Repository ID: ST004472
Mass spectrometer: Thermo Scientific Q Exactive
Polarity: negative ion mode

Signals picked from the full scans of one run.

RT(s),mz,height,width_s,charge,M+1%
62,124.984,1.2e6,3,-,-
118,298.943,2.3e6,12,1,4
120,465.304,1.7e6,10,-,-
121,265.148,1.3e6,9,1,12
122,339.199,2.1e6,8,1,21
123,281.059,9.7e5,6,2,26
123,325.184,4.3e6,8,1,19
123,311.168,4.0e6,8,1,19
124,297.153,1.4e6,8,-,-
125,473.282,7.5e6,7,1,31
125,485.282,1.7e6,7,1,31
126,300.637,1.5e6,6,2,38
127,865.502,1.1e7,6,1,56
127,841.501,1.9e6,7,1,52
127,839.486,1.7e6,7,1,51
128,292.622,3.4e6,6,2,33
128,286.622,2.5e6,5,2,35
128,293.630,2.2e6,5,2,32
128,291.614,1.2e6,6,2,32
129,285.614,9.8e5,6,2,32
130,279.614,8.8e6,7,2,31
130,432.221,1.3e6,6,-,-
131,280.622,2.5e6,5,-,-
131,278.606,1.4e6,7,2,31
132,248.080,1.6e6,5,2,28
135,94.980,1.8e6,31,-,-
138,295.609,1.3e7,9,2,30
138,592.224,1.4e6,10,-,-
138,515.304,1.1e6,7,1,29
140,769.502,6.8e6,6,1,46
140,367.358,1.6e6,5,1,26
140,396.348,1.0e6,6,1,28
140,327.233,1.0e8,5,1,24
140,365.342,9.8e6,5,1,28
140,363.326,1.6e6,5,1,27
140,353.342,1.4e6,5,1,22
140,655.472,1.2e6,3,1,52
140,355.264,1.0e6,5,1,27
140,339.326,2.1e6,4,-,-
141,248.023,1.2e7,9,-,-
141,337.311,1.6e6,4,1,26
142,331.264,9.9e6,5,1,25
142,631.472,1.6e6,3,1,45
142,294.601,1.5e6,10,2,31
142,311.295,5.2e6,5,1,20
142,286.603,2.1e6,7,2,35
142,119.017,1.8e6,39,-,-
142,303.232,1.3e8,5,1,22
142,607.472,1.2e6,4,1,54
142,249.027,1.1e6,9,-,-
143,329.248,3.3e7,6,1,25
143,309.279,6.1e6,5,1,24
143,295.263,1.1e6,6,-,-
143,305.248,1.3e7,5,1,22
143,287.611,9.3e6,7,2,33
143,307.264,8.3e6,5,1,20
143,297.279,6.7e6,6,1,23
143,110.975,1.4e6,3,-,-
143,611.504,1.2e6,4,1,44
143,301.217,3.2e7,5,-,-
143,587.503,2.8e6,4,1,39
143,379.251,2.2e6,6,1,20
143,94.980,1.8e6,3,-,-
143,314.975,1.0e6,20,-,-
144,283.264,5.1e8,6,1,20
144,281.248,8.6e7,5,1,19
144,567.535,8.5e6,4,1,39
144,302.220,7.2e6,5,-,-
144,585.488,1.3e6,4,-,-
144,583.472,1.1e6,5,1,42
145,563.503,4.8e6,4,1,41
145,565.519,2.5e6,4,1,52
145,343.285,2.3e6,5,-,-
145,269.248,8.3e6,5,1,17
145,559.472,1.5e6,4,1,43
145,561.488,1.3e6,3,-,-
145,235.170,1.0e6,6,1,26
145,279.233,1.5e8,5,1,19
145,539.503,7.1e6,4,1,38
145,447.133,4.4e6,5,1,21
145,537.488,1.4e6,4,1,39
145,267.232,9.8e5,5,1,19
146,255.233,3.1e8,5,1,17
146,511.472,2.5e6,4,-,-
146,289.120,2.3e6,7,-,-
146,253.217,5.3e6,5,1,19
146,277.217,2.7e6,6,-,-
146,535.472,2.4e6,4,-,-
146,315.253,2.1e6,5,1,19
146,351.220,1.2e6,6,-,-
146,388.155,2.5e6,8,1,29
146,348.177,1.2e6,6,2,38
147,288.619,8.6e6,6,1,4
147,241.217,2.9e6,5,1,17
147,341.169,1.3e6,7,2,44
148,293.175,8.0e6,4,1,18
148,227.201,7.0e6,5,1,14
148,299.201,1.3e6,5,1,21
148,195.139,1.2e6,5,-,-
149,343.227,1.0e6,5,-,-
149,297.243,1.8e6,5,-,-
149,221.082,1.4e6,5,-,-
149,129.055,1.3e6,6,1,8
149,253.123,1.2e6,5,1,24
149,83.025,1.1e6,4,-,-
150,328.162,1.2e6,12,2,42
151,199.170,2.4e6,6,1,15
152,269.212,9.8e5,5,1,18
153,296.617,8.4e6,6,2,32
154,695.311,2.7e6,8,1,38
156,923.503,1.8e6,6,1,51
156,461.249,7.1e6,6,2,48
157,171.139,2.2e6,6,1,11
157,155.107,1.1e6,5,1,11
157,78.919,3.7e6,6,-,-
157,417.231,1.1e6,5,-,-
158,555.272,8.4e6,10,1,29
159,165.040,1.3e7,7,1,4
159,149.009,2.2e6,7,1,4
159,157.123,8.1e6,5,-,-
159,91.022,1.4e6,3,-,-
159,166.040,1.4e6,7,1,7
160,205.159,1.1e7,5,1,15
160,343.170,3.3e6,5,1,26
161,486.123,2.0e6,6,1,28
161,91.022,1.7e6,4,1,6
161,396.348,1.4e6,4,1,28
161,333.091,1.2e6,7,1,17
161,313.078,1.3e7,5,-,-
161,416.022,2.7e6,4,-,-
161,314.077,2.5e6,4,-,-
161,270.928,2.3e6,4,1,8
161,117.019,2.1e6,11,-,-
161,315.075,1.8e6,4,1,14
161,297.047,1.5e6,6,-,-
161,161.009,1.2e6,7,-,-
161,78.918,5.9e6,1,-,-
161,189.004,5.6e6,5,1,7
161,268.930,2.2e6,5,-,-
162,211.134,1.2e6,6,1,12
162,445.353,3.8e6,6,1,30
162,143.107,1.6e6,2,-,-
162,417.602,1.5e6,2,-,-
163,417.040,1.6e6,3,1,24
163,512.267,1.7e7,6,1,28
163,434.265,8.0e6,5,1,24
163,110.975,3.4e6,11,-,-
163,417.597,3.3e6,4,1,26
163,94.980,3.2e6,20,-,-
163,510.289,1.4e6,5,-,-
163,381.192,1.3e6,6,-,-
163,78.918,2.0e7,2,-,-
163,419.327,1.8e7,7,-,-
163,374.244,6.8e6,6,1,25
163,223.028,5.3e6,14,1,4
163,509.289,2.2e6,4,-,-
163,143.107,2.1e6,5,1,11
163,438.229,2.0e6,8,-,-
163,531.272,1.0e6,10,-,-
164,508.275,4.0e6,5,-,-
164,389.540,2.8e6,3,1,22
164,270.617,1.5e6,6,2,32
164,240.058,1.5e6,7,1,12
164,437.226,8.7e6,8,-,-
164,439.224,8.5e6,8,1,24
164,420.330,2.1e6,8,1,12
165,417.321,4.5e8,8,1,25
165,507.272,1.5e7,4,-,-
165,417.046,3.5e6,2,1,24
165,511.304,3.3e6,4,1,26
165,483.272,3.1e6,4,1,26
165,498.289,2.9e6,5,1,25
165,420.296,2.3e6,5,1,24
165,397.185,1.6e6,4,1,29
165,715.608,1.1e6,4,1,48
165,239.059,1.2e7,14,-,-
165,389.042,5.9e6,2,1,24
165,403.306,5.3e6,8,1,22
165,248.997,4.6e6,8,-,-
165,357.301,3.1e6,6,1,24
165,413.290,1.2e6,6,1,29
165,723.594,1.2e6,3,1,53
165,101.024,2.1e6,10,1,6
165,89.024,1.7e6,13,-,-
166,283.264,8.9e7,6,1,18
166,248.023,1.4e7,9,1,8
166,241.056,1.2e6,7,-,-
166,179.034,1.2e6,6,-,-
166,389.290,8.6e8,7,1,23
166,80.916,2.8e7,10,-,-
166,78.918,2.4e7,4,-,-
166,393.277,2.0e7,6,1,25
166,296.616,1.1e7,5,2,33
166,695.563,3.2e6,4,1,35
166,417.590,2.9e6,2,1,26
166,687.578,2.1e6,5,1,42
166,246.991,1.7e6,6,1,8
166,246.007,1.1e6,11,-,-
166,613.540,1.0e6,9,-,-
166,373.258,1.0e6,5,-,-
